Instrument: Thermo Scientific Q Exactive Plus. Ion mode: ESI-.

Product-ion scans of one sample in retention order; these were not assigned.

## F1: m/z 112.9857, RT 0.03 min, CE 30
{"peakList": [[68.9446,1.00],[97.4385,0.56],[57.0247,0.27],[92.0947,0.26],[51.5018,0.25]]}

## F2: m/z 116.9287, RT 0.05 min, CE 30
{"peakList": [[53.1848,1.00],[114.0462,0.90],[81.0113,0.87],[59.1089,0.84]]}

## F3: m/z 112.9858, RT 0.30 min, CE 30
{"peakList": [[69.2851,1.00],[97.4420,0.54],[90.3259,0.41],[54.5633,0.34],[56.3978,0.33],[57.1085,0.33]]}

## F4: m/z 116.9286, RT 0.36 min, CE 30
{"peakList": [[75.4716,1.00],[89.8367,0.87],[105.4741,0.81]]}

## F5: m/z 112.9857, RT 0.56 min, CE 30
{"peakList": [[69.5070,1.00],[97.4414,0.55],[55.1675,0.41],[73.1869,0.40],[101.4999,0.39],[53.4849,0.36],[79.4977,0.35],[75.6824,0.34]]}

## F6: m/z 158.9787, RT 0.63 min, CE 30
{"peakList": [[130.9836,1.00],[102.9887,0.43],[131.9846,0.07],[158.9788,0.03],[103.9894,0.02],[86.9938,0.02]]}

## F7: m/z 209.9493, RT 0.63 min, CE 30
{"peakList": [[61.9884,1.00],[209.9491,0.53],[164.9443,0.07],[70.9709,0.03],[129.8877,0.03],[166.8289,0.03],[55.0364,0.03],[62.9038,0.03]]}

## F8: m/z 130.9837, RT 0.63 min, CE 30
{"peakList": [[69.7472,1.00],[77.8183,0.63],[58.6597,0.63],[110.7213,0.59]]}

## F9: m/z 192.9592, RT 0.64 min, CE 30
{"peakList": [[61.9884,1.00],[164.9640,0.84],[192.9594,0.17],[165.9646,0.05],[148.9514,0.03],[127.9147,0.03],[89.0895,0.02],[164.8556,0.02],[120.8428,0.02]]}

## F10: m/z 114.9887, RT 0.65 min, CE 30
{"peakList": [[68.4661,1.00],[68.4699,0.91],[97.4373,0.72],[97.4426,0.51],[50.4723,0.48],[54.6929,0.45],[50.4748,0.41],[77.2278,0.39]]}

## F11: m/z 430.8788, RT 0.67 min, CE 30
{"peakList": [[158.9785,1.00],[130.9836,0.62],[272.9590,0.62],[270.0944,0.36],[385.0777,0.32],[384.0758,0.28],[274.9568,0.27],[160.9749,0.16],[242.0996,0.15],[271.0966,0.14],[159.9803,0.11],[132.9816,0.09],[273.9608,0.09],[131.9848,0.06],[102.9888,0.05],[386.0755,0.04],[243.1021,0.04],[160.0097,0.04],[338.0699,0.04],[339.0713,0.04],[276.9599,0.03],[193.0080,0.03],[258.8893,0.03],[54.0360,0.03]]}

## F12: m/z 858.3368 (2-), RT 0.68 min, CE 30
{"peakList": [[835.3088,1.00],[835.8104,0.89],[836.3357,0.30],[196.0729,0.27],[214.0837,0.21],[125.0244,0.11],[179.0557,0.09],[179.0420,0.09],[221.0668,0.08],[323.0982,0.04],[161.0458,0.04],[383.1202,0.04],[826.2999,0.04],[616.7050,0.04],[137.0358,0.03],[826.8021,0.03],[1396.4640,0.03],[1397.4603,0.03],[1234.4103,0.03],[545.1732,0.02],[119.0242,0.02],[535.6775,0.02],[197.0750,0.02],[119.0340,0.02]]}

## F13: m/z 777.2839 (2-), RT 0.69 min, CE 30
{"peakList": [[754.2794,1.00],[754.7809,0.61],[196.0728,0.25],[214.0836,0.20],[755.2822,0.15],[113.0356,0.11],[125.0244,0.10],[179.0422,0.07],[179.0558,0.06],[323.0989,0.04],[221.0666,0.04],[745.2516,0.03],[119.0339,0.03],[545.1725,0.03],[1234.4144,0.03],[161.0455,0.03],[673.2313,0.03],[1072.3718,0.03],[535.6757,0.02],[383.1189,0.02],[113.0243,0.02],[137.0356,0.02],[745.7535,0.02]]}

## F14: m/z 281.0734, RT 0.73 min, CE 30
{"peakList": [[145.0983,1.00],[213.0859,0.61],[112.9857,0.38],[265.0805,0.07],[264.0967,0.05],[72.0090,0.03],[246.0865,0.03],[128.9599,0.02],[146.1021,0.02],[247.0701,0.02]]}

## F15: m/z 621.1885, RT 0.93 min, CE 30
{"peakList": [[117.0193,1.00],[73.0295,0.18],[99.0088,0.03]]}

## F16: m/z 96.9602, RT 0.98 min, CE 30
{"peakList": [[96.9600,1.00],[78.9590,0.39],[79.9574,0.04]]}

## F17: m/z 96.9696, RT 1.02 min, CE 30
{"peakList": [[78.9591,1.00],[79.9574,0.11]]}

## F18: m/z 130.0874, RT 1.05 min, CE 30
{"peakList": [[87.4527,1.00]]}

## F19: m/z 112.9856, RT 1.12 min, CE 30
{"peakList": [[69.7656,1.00],[53.8671,0.52],[97.4367,0.42],[52.9227,0.37]]}

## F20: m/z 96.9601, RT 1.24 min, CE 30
{"peakList": [[96.9600,1.00],[78.9590,0.70],[79.9573,0.04]]}

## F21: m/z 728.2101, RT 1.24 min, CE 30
{"peakList": [[61.9883,1.00],[728.2104,0.17]]}

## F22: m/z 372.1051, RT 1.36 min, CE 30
{"peakList": [[128.0353,1.00],[372.1023,0.51],[127.0513,0.47],[354.0949,0.47],[96.0091,0.41],[225.0519,0.25],[146.0462,0.19],[226.0355,0.17],[145.0622,0.17],[355.1621,0.15],[129.1033,0.12],[243.0620,0.08],[109.0407,0.07],[182.0465,0.07],[61.9883,0.06],[102.0560,0.06],[282.0846,0.06],[84.0454,0.05],[138.0559,0.05],[129.0668,0.05],[145.0984,0.04],[355.1271,0.04],[191.0193,0.04],[150.0420,0.04],[101.0726,0.04],[71.0140,0.03],[85.0293,0.03],[192.2005,0.03],[52.9322,0.03]]}

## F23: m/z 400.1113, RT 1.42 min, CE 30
{"peakList": [[117.0192,1.00],[73.0294,0.15],[99.0085,0.03]]}

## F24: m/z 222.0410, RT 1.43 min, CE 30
{"peakList": [[162.0196,1.00],[160.0404,0.73],[150.0559,0.55],[134.0248,0.12],[222.0415,0.11],[178.0499,0.05],[163.0226,0.05],[108.0453,0.04],[85.0296,0.03],[131.8564,0.03],[140.0540,0.03],[138.8608,0.03],[123.0448,0.03]]}

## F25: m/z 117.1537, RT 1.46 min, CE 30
{"peakList": [[69.0470,1.00],[97.4401,0.54],[101.8175,0.40],[110.2489,0.34],[80.0165,0.33],[68.9676,0.31]]}

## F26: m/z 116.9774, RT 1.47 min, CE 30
{"peakList": [[97.4374,1.00],[97.4428,0.84],[76.4596,0.80],[75.0575,0.69]]}

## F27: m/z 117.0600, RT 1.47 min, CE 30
{"peakList": [[88.3840,1.00],[53.2489,0.99],[83.1282,0.92]]}

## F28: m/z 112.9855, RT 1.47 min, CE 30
{"peakList": [[70.6115,1.00],[106.0740,0.71],[68.8396,0.68],[101.5047,0.64]]}

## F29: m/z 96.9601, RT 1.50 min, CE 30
{"peakList": [[96.9600,1.00],[78.9590,0.38],[79.9573,0.04]]}

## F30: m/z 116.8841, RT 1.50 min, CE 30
{"peakList": [[101.3593,1.00],[53.5112,0.84]]}

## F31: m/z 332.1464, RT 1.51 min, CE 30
{"peakList": [[332.1486,1.00],[314.1355,0.95],[253.0826,0.71],[297.1104,0.26],[129.1030,0.20],[74.0246,0.20],[113.0355,0.17],[165.1035,0.16],[270.1084,0.15],[152.0711,0.12],[180.0658,0.12],[155.0825,0.12],[191.0817,0.11],[209.0937,0.10],[71.0724,0.08]]}

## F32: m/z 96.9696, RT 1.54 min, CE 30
{"peakList": [[78.9590,1.00],[79.9574,0.06],[69.3996,0.02]]}

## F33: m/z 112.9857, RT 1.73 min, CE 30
{"peakList": [[60.0403,1.00],[51.5318,0.98],[54.1088,0.82],[50.7422,0.75]]}

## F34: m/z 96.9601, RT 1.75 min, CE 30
{"peakList": [[96.9600,1.00],[78.9590,0.96],[79.9572,0.04]]}

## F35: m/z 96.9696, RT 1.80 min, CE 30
{"peakList": [[78.9590,1.00],[96.9692,0.15],[79.9571,0.04]]}

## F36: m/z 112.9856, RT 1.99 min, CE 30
{"peakList": [[52.2654,1.00],[50.0944,0.90],[68.6907,0.87],[75.7630,0.84],[88.0282,0.81]]}

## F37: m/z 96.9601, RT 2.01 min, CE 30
{"peakList": [[78.9590,1.00],[96.9600,0.83],[79.9572,0.04]]}

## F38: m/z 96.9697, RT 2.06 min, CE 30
{"peakList": [[78.9590,1.00],[96.9692,0.16],[79.9575,0.04]]}

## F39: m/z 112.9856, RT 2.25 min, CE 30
{"peakList": [[72.2812,1.00],[53.5231,0.99],[51.8312,0.97],[76.3804,0.94],[85.2329,0.94]]}

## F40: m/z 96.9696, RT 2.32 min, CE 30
{"peakList": [[78.9590,1.00],[96.9693,0.15],[79.9574,0.03]]}
